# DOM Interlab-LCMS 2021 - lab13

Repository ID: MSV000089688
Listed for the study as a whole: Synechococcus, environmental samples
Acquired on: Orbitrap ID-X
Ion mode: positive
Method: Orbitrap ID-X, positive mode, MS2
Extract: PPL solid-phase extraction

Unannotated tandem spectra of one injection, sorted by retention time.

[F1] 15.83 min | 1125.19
mz:822.15 int:45 | mz:589.14 int:999 | mz:588.13 int:940 | mz:588.08 int:60 | mz:561.08 int:861 | mz:560.07 int:915 | mz:418.58 int:39 | mz:388.17 int:39 | mz:358.89 int:36 | mz:343.59 int:44 | mz:263.79 int:35 | mz:209.83 int:37 | mz:173.56 int:61 | mz:173.55 int:205 | mz:173.54 int:283 | mz:173.53 int:52 | mz:173.49 int:33 | mz:121.43 int:31

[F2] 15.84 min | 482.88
mz:482.88 int:62 | mz:465.84 int:59 | mz:442.74 int:33 | mz:441.74 int:62 | mz:357.50 int:23 | mz:284.46 int:154 | mz:283.46 int:999 | mz:239.39 int:45 | mz:195.32 int:49 | mz:177.29 int:168 | mz:173.54 int:42 | mz:134.22 int:32 | mz:133.22 int:543 | mz:130.22 int:29 | mz:90.15 int:24 | mz:89.15 int:719

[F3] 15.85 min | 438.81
mz:421.77 int:61 | mz:398.57 int:22 | mz:357.50 int:419 | mz:240.39 int:80 | mz:239.39 int:999 | mz:195.32 int:42 | mz:177.29 int:69 | mz:173.55 int:20 | mz:151.25 int:44 | mz:134.22 int:22 | mz:133.22 int:400 | mz:89.15 int:520

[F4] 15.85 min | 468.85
mz:468.89 int:26 | mz:468.85 int:51 | mz:451.81 int:77 | mz:284.46 int:130 | mz:283.46 int:999 | mz:239.39 int:119 | mz:195.32 int:47 | mz:177.29 int:164 | mz:134.22 int:30 | mz:133.22 int:573 | mz:130.22 int:32 | mz:90.15 int:21 | mz:89.15 int:741 | mz:87.13 int:26

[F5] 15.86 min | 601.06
mz:562.08 int:306 | mz:561.08 int:999 | mz:560.07 int:92 | mz:416.67 int:234 | mz:415.66 int:119 | mz:357.50 int:107 | mz:339.61 int:41 | mz:311.60 int:64 | mz:283.54 int:175 | mz:221.36 int:56 | mz:178.29 int:56 | mz:177.29 int:45 | mz:173.54 int:257 | mz:135.18 int:36 | mz:134.22 int:67 | mz:133.22 int:349 | mz:90.15 int:36 | mz:89.15 int:417

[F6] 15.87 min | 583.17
mz:539.07 int:349 | mz:538.07 int:651 | mz:300.61 int:98 | mz:299.60 int:443 | mz:283.56 int:193 | mz:282.56 int:999 | mz:281.57 int:386 | mz:173.54 int:72

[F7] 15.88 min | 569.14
mz:569.14 int:188 | mz:568.87 int:244 | mz:539.07 int:382 | mz:538.07 int:584 | mz:313.63 int:62 | mz:312.63 int:100 | mz:311.64 int:41 | mz:311.62 int:70 | mz:301.61 int:45 | mz:300.61 int:131 | mz:299.60 int:448 | mz:285.57 int:48 | mz:284.57 int:85 | mz:283.58 int:46 | mz:283.56 int:322 | mz:282.56 int:999 | mz:281.57 int:451 | mz:173.54 int:95

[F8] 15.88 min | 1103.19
mz:886.62 int:62 | mz:708.21 int:61 | mz:703.80 int:64 | mz:568.14 int:85 | mz:567.13 int:128 | mz:566.13 int:79 | mz:540.08 int:77 | mz:539.07 int:153 | mz:538.07 int:69 | mz:311.62 int:115 | mz:310.62 int:91 | mz:299.60 int:81 | mz:299.57 int:63 | mz:283.56 int:176 | mz:282.58 int:89 | mz:282.56 int:333 | mz:281.57 int:102 | mz:173.54 int:999

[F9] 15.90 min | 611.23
mz:567.13 int:414 | mz:566.13 int:999 | mz:548.10 int:23 | mz:539.07 int:23 | mz:538.07 int:78 | mz:356.42 int:59 | mz:355.42 int:46 | mz:328.67 int:54 | mz:327.66 int:282 | mz:311.62 int:123 | mz:310.62 int:624 | mz:309.63 int:245 | mz:300.61 int:72 | mz:299.60 int:284 | mz:283.56 int:140 | mz:282.56 int:750 | mz:281.57 int:257 | mz:173.54 int:32

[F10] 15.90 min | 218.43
mz:218.43 int:999 | mz:218.41 int:100 | mz:218.37 int:29 | mz:218.32 int:15 | mz:200.40 int:77 | mz:174.36 int:13 | mz:173.54 int:11 | mz:106.19 int:88 | mz:102.19 int:42 | mz:88.16 int:138 | mz:83.03 int:9 | mz:71.16 int:29 | mz:70.13 int:60 | mz:57.13 int:53 | mz:56.03 int:5

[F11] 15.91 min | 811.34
mz:551.04 int:391 | mz:550.03 int:604 | mz:540.83 int:51 | mz:539.82 int:129 | mz:537.81 int:115 | mz:465.71 int:56 | mz:314.59 int:303 | mz:313.58 int:999 | mz:312.57 int:193 | mz:311.57 int:752 | mz:274.55 int:139 | mz:255.48 int:81 | mz:239.47 int:67 | mz:237.46 int:68 | mz:227.43 int:67 | mz:173.55 int:51 | mz:173.54 int:118 | mz:95.18 int:64

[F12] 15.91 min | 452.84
mz:435.80 int:66 | mz:435.76 int:29 | mz:240.39 int:107 | mz:239.39 int:999 | mz:197.39 int:29 | mz:195.32 int:28 | mz:177.29 int:73 | mz:173.55 int:53 | mz:163.29 int:26 | mz:155.22 int:30 | mz:151.25 int:42 | mz:134.22 int:23 | mz:133.22 int:395 | mz:90.15 int:29 | mz:89.15 int:506

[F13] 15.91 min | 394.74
mz:377.70 int:43 | mz:196.32 int:73 | mz:195.32 int:999 | mz:177.29 int:63 | mz:151.25 int:46 | mz:133.22 int:280 | mz:107.18 int:28 | mz:90.15 int:23 | mz:89.15 int:419

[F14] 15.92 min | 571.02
mz:571.02 int:212 | mz:554.98 int:29 | mz:553.98 int:52 | mz:540.08 int:55 | mz:372.60 int:206 | mz:371.60 int:999 | mz:327.53 int:55 | mz:283.56 int:37 | mz:283.46 int:57 | mz:221.36 int:48 | mz:177.29 int:263 | mz:173.54 int:153 | mz:134.22 int:47 | mz:133.22 int:910 | mz:130.22 int:111 | mz:90.15 int:41 | mz:89.15 int:880 | mz:87.13 int:50

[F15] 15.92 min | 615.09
mz:615.09 int:398 | mz:598.05 int:37 | mz:416.67 int:175 | mz:415.67 int:987 | mz:371.60 int:60 | mz:327.53 int:56 | mz:283.46 int:28 | mz:221.36 int:77 | mz:177.29 int:225 | mz:173.55 int:133 | mz:173.53 int:40 | mz:134.22 int:70 | mz:133.22 int:860 | mz:131.20 int:34 | mz:130.22 int:39 | mz:90.15 int:36 | mz:89.15 int:999 | mz:87.13 int:51

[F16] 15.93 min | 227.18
mz:227.40 int:97 | mz:224.68 int:50 | mz:186.41 int:109 | mz:173.55 int:309 | mz:173.54 int:124 | mz:164.05 int:47 | mz:159.12 int:59 | mz:118.10 int:50 | mz:112.97 int:44 | mz:110.93 int:47 | mz:96.26 int:53 | mz:92.20 int:53 | mz:91.07 int:999 | mz:90.14 int:48 | mz:89.50 int:43 | mz:70.04 int:50 | mz:64.16 int:52 | mz:62.94 int:43

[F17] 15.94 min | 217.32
mz:217.35 int:49 | mz:217.32 int:999 | mz:195.97 int:27 | mz:175.74 int:24 | mz:173.55 int:93 | mz:173.54 int:44 | mz:158.84 int:27 | mz:134.82 int:25 | mz:130.43 int:26 | mz:120.42 int:26 | mz:118.31 int:25 | mz:110.35 int:25 | mz:99.18 int:27 | mz:81.03 int:127 | mz:70.20 int:26 | mz:67.14 int:28 | mz:61.92 int:25 | mz:60.04 int:30

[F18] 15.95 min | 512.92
mz:512.92 int:137 | mz:496.88 int:29 | mz:495.88 int:72 | mz:328.53 int:159 | mz:327.53 int:999 | mz:284.46 int:29 | mz:283.46 int:120 | mz:239.39 int:45 | mz:221.36 int:33 | mz:178.29 int:37 | mz:177.29 int:197 | mz:173.55 int:104 | mz:173.54 int:35 | mz:134.22 int:45 | mz:133.22 int:761 | mz:130.22 int:81 | mz:90.15 int:42 | mz:89.15 int:853

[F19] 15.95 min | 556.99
mz:556.99 int:235 | mz:540.96 int:62 | mz:539.95 int:78 | mz:372.60 int:249 | mz:371.60 int:904 | mz:327.53 int:96 | mz:239.39 int:45 | mz:227.18 int:70 | mz:221.36 int:45 | mz:217.14 int:49 | mz:177.29 int:305 | mz:173.54 int:219 | mz:134.22 int:50 | mz:133.22 int:799 | mz:130.22 int:86 | mz:89.15 int:999 | mz:87.13 int:41 | mz:81.03 int:47

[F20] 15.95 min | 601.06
mz:601.06 int:75 | mz:561.08 int:593 | mz:560.07 int:999 | mz:416.67 int:30 | mz:415.67 int:189 | mz:177.29 int:49 | mz:133.22 int:167 | mz:89.15 int:219

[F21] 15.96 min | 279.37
mz:279.49 int:15 | mz:279.37 int:999 | mz:239.76 int:9 | mz:222.90 int:8 | mz:220.28 int:10 | mz:219.27 int:365 | mz:201.25 int:133 | mz:189.89 int:8 | mz:173.55 int:68 | mz:173.54 int:33 | mz:153.14 int:8 | mz:143.05 int:8

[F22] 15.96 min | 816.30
mz:816.48 int:41 | mz:816.39 int:51 | mz:816.30 int:312 | mz:591.07 int:645 | mz:590.06 int:999 | mz:579.86 int:60 | mz:578.84 int:63 | mz:577.84 int:47 | mz:484.40 int:38 | mz:353.62 int:100 | mz:351.60 int:95 | mz:280.37 int:76 | mz:279.37 int:295 | mz:173.55 int:35 | mz:173.54 int:53 | mz:146.85 int:49 | mz:146.84 int:43 | mz:146.84 int:38

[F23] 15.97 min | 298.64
mz:298.64 int:999 | mz:298.61 int:15 | mz:298.48 int:14 | mz:282.56 int:23 | mz:258.54 int:137 | mz:215.27 int:8 | mz:186.41 int:29 | mz:173.54 int:156 | mz:158.35 int:49 | mz:90.00 int:8 | mz:87.13 int:11 | mz:81.03 int:22 | mz:68.93 int:7 | mz:58.12 int:33 | mz:57.13 int:19

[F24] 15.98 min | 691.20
mz:501.97 int:280 | mz:500.96 int:586 | mz:483.94 int:444 | mz:482.94 int:999 | mz:465.91 int:31 | mz:464.91 int:77 | mz:311.60 int:30 | mz:285.58 int:50 | mz:284.58 int:204 | mz:283.54 int:66 | mz:267.55 int:29 | mz:266.55 int:194 | mz:254.54 int:45 | mz:216.41 int:97 | mz:173.54 int:251 | mz:163.31 int:26 | mz:95.18 int:30 | mz:81.15 int:30

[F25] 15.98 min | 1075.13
mz:983.80 int:73 | mz:803.62 int:72 | mz:764.33 int:77 | mz:699.64 int:67 | mz:540.08 int:396 | mz:539.07 int:755 | mz:538.07 int:551 | mz:370.33 int:77 | mz:357.42 int:70 | mz:300.61 int:217 | mz:299.60 int:282 | mz:284.57 int:94 | mz:283.56 int:563 | mz:282.58 int:205 | mz:282.56 int:999 | mz:281.57 int:487 | mz:173.55 int:89 | mz:173.54 int:419

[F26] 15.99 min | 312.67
mz:312.69 int:38 | mz:312.67 int:999 | mz:312.64 int:148 | mz:312.51 int:120 | mz:293.07 int:30 | mz:282.19 int:36 | mz:237.14 int:30 | mz:229.31 int:36 | mz:173.55 int:106 | mz:111.10 int:33 | mz:78.70 int:30 | mz:71.97 int:30 | mz:68.06 int:28 | mz:61.70 int:35 | mz:60.14 int:56

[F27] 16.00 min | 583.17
mz:568.01 int:49 | mz:540.08 int:260 | mz:539.07 int:999 | mz:539.03 int:39 | mz:538.07 int:47 | mz:371.60 int:638 | mz:300.61 int:264 | mz:299.60 int:264 | mz:284.57 int:60 | mz:283.56 int:621 | mz:282.58 int:256 | mz:282.56 int:583 | mz:281.57 int:255 | mz:221.36 int:42 | mz:177.29 int:162 | mz:173.55 int:104 | mz:133.22 int:489 | mz:89.15 int:577

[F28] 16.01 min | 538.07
mz:538.07 int:359 | mz:300.61 int:77 | mz:299.60 int:364 | mz:283.56 int:203 | mz:282.56 int:999 | mz:281.57 int:338

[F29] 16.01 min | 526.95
mz:526.95 int:170 | mz:510.91 int:28 | mz:509.91 int:39 | mz:328.53 int:239 | mz:327.53 int:999 | mz:283.46 int:69 | mz:239.39 int:62 | mz:221.36 int:46 | mz:195.32 int:22 | mz:178.29 int:29 | mz:177.29 int:210 | mz:173.55 int:31 | mz:134.22 int:42 | mz:133.22 int:802 | mz:130.22 int:39 | mz:90.15 int:26 | mz:89.15 int:820 | mz:87.13 int:21

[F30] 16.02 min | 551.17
mz:551.18 int:999 | mz:383.90 int:13 | mz:357.50 int:52 | mz:313.63 int:149 | mz:298.64 int:15 | mz:296.59 int:135 | mz:295.60 int:193 | mz:282.56 int:174 | mz:227.43 int:38 | mz:226.32 int:15 | mz:173.57 int:13 | mz:173.54 int:65 | mz:173.53 int:14 | mz:170.56 int:17 | mz:126.61 int:14 | mz:118.36 int:12 | mz:111.22 int:12 | mz:73.89 int:14

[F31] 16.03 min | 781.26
mz:714.21 int:588 | mz:713.20 int:999 | mz:484.03 int:37 | mz:395.87 int:30 | mz:348.38 int:32 | mz:306.98 int:32 | mz:294.04 int:32 | mz:285.93 int:28 | mz:214.20 int:30 | mz:174.54 int:24 | mz:173.57 int:27 | mz:173.56 int:31 | mz:173.54 int:230 | mz:173.53 int:50 | mz:166.70 int:25 | mz:160.27 int:27 | mz:117.21 int:36 | mz:105.46 int:22

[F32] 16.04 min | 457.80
mz:424.10 int:175 | mz:308.60 int:603 | mz:259.52 int:162 | mz:182.41 int:173 | mz:173.55 int:999 | mz:173.54 int:354 | mz:149.94 int:148 | mz:116.07 int:163 | mz:95.26 int:164 | mz:89.15 int:151 | mz:81.28 int:197 | mz:78.34 int:166 | mz:76.32 int:151 | mz:74.80 int:167 | mz:68.46 int:147 | mz:67.15 int:162

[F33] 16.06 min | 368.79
mz:368.82 int:12 | mz:368.79 int:999 | mz:324.65 int:125 | mz:220.17 int:7 | mz:195.07 int:7 | mz:173.55 int:15 | mz:146.85 int:10 | mz:101.16 int:16 | mz:95.91 int:6 | mz:92.07 int:7

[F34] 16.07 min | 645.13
mz:645.13 int:541 | mz:628.09 int:62 | mz:526.87 int:44 | mz:460.74 int:197 | mz:459.74 int:851 | mz:415.66 int:57 | mz:339.91 int:50 | mz:249.37 int:40 | mz:227.18 int:61 | mz:177.29 int:281 | mz:173.54 int:497 | mz:135.48 int:41 | mz:133.22 int:885 | mz:130.22 int:122 | mz:128.17 int:39 | mz:89.15 int:999 | mz:87.13 int:84 | mz:86.42 int:40

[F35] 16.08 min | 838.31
mz:838.31 int:999 | mz:584.84 int:100 | mz:583.83 int:352 | mz:582.82 int:119 | mz:581.81 int:176 | mz:578.09 int:56 | mz:577.08 int:83 | mz:560.07 int:80 | mz:431.34 int:55 | mz:338.61 int:108 | mz:337.61 int:65 | mz:329.35 int:103 | mz:314.59 int:122 | mz:313.58 int:196 | mz:309.59 int:319 | mz:271.25 int:55 | mz:227.18 int:93 | mz:173.54 int:215

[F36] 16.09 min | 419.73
mz:359.57 int:58 | mz:211.57 int:68 | mz:202.32 int:125 | mz:201.31 int:103 | mz:192.11 int:59 | mz:182.80 int:68 | mz:176.21 int:68 | mz:173.55 int:329 | mz:173.54 int:289 | mz:171.31 int:76 | mz:149.17 int:999 | mz:131.44 int:58 | mz:123.20 int:58 | mz:113.97 int:58 | mz:85.19 int:173 | mz:83.72 int:57 | mz:83.67 int:53 | mz:71.16 int:247

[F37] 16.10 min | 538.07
mz:538.07 int:273 | mz:300.61 int:67 | mz:299.60 int:301 | mz:283.56 int:198 | mz:282.56 int:999 | mz:281.57 int:311

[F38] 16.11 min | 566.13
mz:363.29 int:63 | mz:328.67 int:318 | mz:327.66 int:223 | mz:312.63 int:118 | mz:311.62 int:999 | mz:310.64 int:306 | mz:310.62 int:770 | mz:309.63 int:258 | mz:300.61 int:304 | mz:299.60 int:289 | mz:284.57 int:102 | mz:283.56 int:917 | mz:282.58 int:353 | mz:282.56 int:844 | mz:281.57 int:284 | mz:227.18 int:336 | mz:159.12 int:117 | mz:91.07 int:82

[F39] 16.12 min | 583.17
mz:539.07 int:353 | mz:538.07 int:674 | mz:300.61 int:76 | mz:299.60 int:379 | mz:283.56 int:195 | mz:282.56 int:999 | mz:281.57 int:364

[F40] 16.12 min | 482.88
mz:482.88 int:64 | mz:466.85 int:27 | mz:465.84 int:56 | mz:441.74 int:56 | mz:357.50 int:27 | mz:284.46 int:147 | mz:283.46 int:999 | mz:239.39 int:47 | mz:195.32 int:33 | mz:177.29 int:167 | mz:134.22 int:36 | mz:133.22 int:461 | mz:130.22 int:28 | mz:90.15 int:28 | mz:89.15 int:665

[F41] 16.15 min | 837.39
mz:583.83 int:999 | mz:581.81 int:480 | mz:577.08 int:309 | mz:576.08 int:226 | mz:560.07 int:121 | mz:539.82 int:73 | mz:338.61 int:82 | mz:337.61 int:328 | mz:329.35 int:177 | mz:314.59 int:198 | mz:313.58 int:541 | mz:271.25 int:105 | mz:263.50 int:83 | mz:173.54 int:361 | mz:173.53 int:112 | mz:173.52 int:63 | mz:93.15 int:76 | mz:93.14 int:79

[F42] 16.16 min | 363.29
mz:363.50 int:37 | mz:299.99 int:30 | mz:227.18 int:235 | mz:195.32 int:108 | mz:178.38 int:33 | mz:173.54 int:57 | mz:159.12 int:385 | mz:155.66 int:29 | mz:151.25 int:40 | mz:146.86 int:45 | mz:146.85 int:40 | mz:146.84 int:36 | mz:133.31 int:30 | mz:133.22 int:97 | mz:116.64 int:30 | mz:108.03 int:29 | mz:91.07 int:999 | mz:89.15 int:202

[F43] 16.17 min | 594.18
mz:594.19 int:393 | mz:328.67 int:112 | mz:327.66 int:387 | mz:311.62 int:235 | mz:310.62 int:999 | mz:309.65 int:24 | mz:309.63 int:385 | mz:173.54 int:64

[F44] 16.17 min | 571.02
mz:555.96 int:74 | mz:554.99 int:69 | mz:541.09 int:113 | mz:373.60 int:126 | mz:372.60 int:601 | mz:371.60 int:598 | mz:178.29 int:100 | mz:177.29 int:297 | mz:173.55 int:199 | mz:173.54 int:380 | mz:134.22 int:125 | mz:133.22 int:872 | mz:130.22 int:131 | mz:106.97 int:66 | mz:90.15 int:108 | mz:89.15 int:999 | mz:87.13 int:81 | mz:81.25 int:63

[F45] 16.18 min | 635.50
mz:431.34 int:100 | mz:406.22 int:31 | mz:363.29 int:200 | mz:311.04 int:31 | mz:297.45 int:29 | mz:295.23 int:39 | mz:227.18 int:999 | mz:173.54 int:187 | mz:169.02 int:29 | mz:167.51 int:31 | mz:159.12 int:347 | mz:150.60 int:36 | mz:111.07 int:30 | mz:106.27 int:30 | mz:98.83 int:32 | mz:97.43 int:32 | mz:92.62 int:26 | mz:91.07 int:194

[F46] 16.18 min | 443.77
mz:416.51 int:127 | mz:392.89 int:132 | mz:369.51 int:128 | mz:262.38 int:126 | mz:261.74 int:143 | mz:233.84 int:141 | mz:227.72 int:122 | mz:227.17 int:174 | mz:188.10 int:134 | mz:173.55 int:892 | mz:173.54 int:999 | mz:149.98 int:113 | mz:134.32 int:123 | mz:79.06 int:122 | mz:74.17 int:129 | mz:66.99 int:118

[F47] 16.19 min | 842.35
mz:627.17 int:116 | mz:618.12 int:283 | mz:617.11 int:348 | mz:445.52 int:116 | mz:443.54 int:100 | mz:434.45 int:96 | mz:406.93 int:123 | mz:208.56 int:110 | mz:184.96 int:95 | mz:173.55 int:388 | mz:173.54 int:999 | mz:143.59 int:78 | mz:137.57 int:73 | mz:119.18 int:69 | mz:115.08 int:70 | mz:106.98 int:60 | mz:97.93 int:71 | mz:89.02 int:61

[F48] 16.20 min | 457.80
mz:400.15 int:129 | mz:390.81 int:132 | mz:337.78 int:140 | mz:337.74 int:145 | mz:308.60 int:353 | mz:285.94 int:128 | mz:285.61 int:164 | mz:257.08 int:130 | mz:230.48 int:168 | mz:173.54 int:999 | mz:171.17 int:143 | mz:140.51 int:155 | mz:123.94 int:155 | mz:117.92 int:144 | mz:116.11 int:157 | mz:114.10 int:128 | mz:100.20 int:146 | mz:68.50 int:144

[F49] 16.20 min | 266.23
mz:266.51 int:251 | mz:266.48 int:212 | mz:266.45 int:115 | mz:266.44 int:165 | mz:266.42 int:70 | mz:230.42 int:74 | mz:225.42 int:844 | mz:210.39 int:317 | mz:173.54 int:819 | mz:143.26 int:82 | mz:130.12 int:999 | mz:127.88 int:69 | mz:100.21 int:138 | mz:91.92 int:67 | mz:91.07 int:147 | mz:89.38 int:68 | mz:65.61 int:69 | mz:63.04 int:552

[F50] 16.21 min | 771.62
mz:536.22 int:102 | mz:431.34 int:225 | mz:378.99 int:97 | mz:363.29 int:358 | mz:227.18 int:999 | mz:173.55 int:111 | mz:173.54 int:814 | mz:173.53 int:164 | mz:159.12 int:338 | mz:155.84 int:83 | mz:147.49 int:75 | mz:136.29 int:65 | mz:135.12 int:68 | mz:129.12 int:69 | mz:128.13 int:69 | mz:122.58 int:66 | mz:115.19 int:73 | mz:91.07 int:84

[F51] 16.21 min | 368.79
mz:368.79 int:999 | mz:348.73 int:5 | mz:324.65 int:256 | mz:173.55 int:17 | mz:173.54 int:16

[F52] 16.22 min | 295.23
mz:295.57 int:60 | mz:295.53 int:143 | mz:295.50 int:59 | mz:295.46 int:58 | mz:175.22 int:49 | mz:173.54 int:100 | mz:159.12 int:395 | mz:146.85 int:73 | mz:142.43 int:54 | mz:127.96 int:58 | mz:95.88 int:50 | mz:94.70 int:48 | mz:91.07 int:999 | mz:85.84 int:53 | mz:80.57 int:48 | mz:69.26 int:60 | mz:69.20 int:52 | mz:63.24 int:48

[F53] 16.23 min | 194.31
mz:194.36 int:22 | mz:194.35 int:50 | mz:194.31 int:999 | mz:176.25 int:31 | mz:173.54 int:31 | mz:135.18 int:34 | mz:135.18 int:817 | mz:121.21 int:23 | mz:107.16 int:145 | mz:58.12 int:175

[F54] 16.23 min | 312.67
mz:312.67 int:999 | mz:312.64 int:74 | mz:312.53 int:25 | mz:312.51 int:47 | mz:300.32 int:19 | mz:294.53 int:20 | mz:255.25 int:17 | mz:173.54 int:151 | mz:161.26 int:19 | mz:139.35 int:17 | mz:113.29 int:16 | mz:92.36 int:18 | mz:91.07 int:20 | mz:88.08 int:19 | mz:73.65 int:17 | mz:66.37 int:17 | mz:63.51 int:18 | mz:60.14 int:50

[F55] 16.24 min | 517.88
mz:517.88 int:999 | mz:445.66 int:45 | mz:336.43 int:34 | mz:308.74 int:35 | mz:273.04 int:36 | mz:250.76 int:33 | mz:236.18 int:33 | mz:235.74 int:39 | mz:173.54 int:70 | mz:151.25 int:120 | mz:146.85 int:41 | mz:146.85 int:48 | mz:133.22 int:43 | mz:101.06 int:36 | mz:89.15 int:108 | mz:87.91 int:38 | mz:77.95 int:34 | mz:72.82 int:42

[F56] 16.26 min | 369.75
mz:369.79 int:999 | mz:369.75 int:548 | mz:369.66 int:323 | mz:369.63 int:43 | mz:325.65 int:196 | mz:324.65 int:828 | mz:173.55 int:40 | mz:173.54 int:44

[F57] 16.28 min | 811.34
mz:551.04 int:479 | mz:550.03 int:679 | mz:540.83 int:73 | mz:539.82 int:153 | mz:537.81 int:82 | mz:465.71 int:55 | mz:314.59 int:246 | mz:313.58 int:999 | mz:312.57 int:180 | mz:311.57 int:711 | mz:274.55 int:65 | mz:239.47 int:72 | mz:237.46 int:98 | mz:219.43 int:54 | mz:191.19 int:45 | mz:173.54 int:177 | mz:109.21 int:48 | mz:95.18 int:51

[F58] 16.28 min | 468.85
mz:468.85 int:58 | mz:452.81 int:27 | mz:451.81 int:101 | mz:284.46 int:105 | mz:283.46 int:999 | mz:239.39 int:114 | mz:195.32 int:54 | mz:177.29 int:179 | mz:173.54 int:27 | mz:146.85 int:22 | mz:134.22 int:39 | mz:133.22 int:544 | mz:130.22 int:29 | mz:90.15 int:24 | mz:89.15 int:658 | mz:87.13 int:21

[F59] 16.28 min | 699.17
mz:699.18 int:999 | mz:582.25 int:60 | mz:582.19 int:74 | mz:523.97 int:95 | mz:522.97 int:299 | mz:501.11 int:57 | mz:396.68 int:66 | mz:326.59 int:55 | mz:229.67 int:58 | mz:209.95 int:55 | mz:191.75 int:55 | mz:191.70 int:55 | mz:173.55 int:309 | mz:173.54 int:545 | mz:164.07 int:55 | mz:109.34 int:54 | mz:105.11 int:97 | mz:86.93 int:57

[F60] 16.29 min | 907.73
mz:840.32 int:999 | mz:714.77 int:87 | mz:471.23 int:93 | mz:433.67 int:92 | mz:431.34 int:145 | mz:424.86 int:89 | mz:367.16 int:80 | mz:339.22 int:81 | mz:308.84 int:89 | mz:305.51 int:83 | mz:228.18 int:83 | mz:227.18 int:277 | mz:173.55 int:225 | mz:173.54 int:142 | mz:173.53 int:100 | mz:170.43 int:80 | mz:159.12 int:128 | mz:146.85 int:102
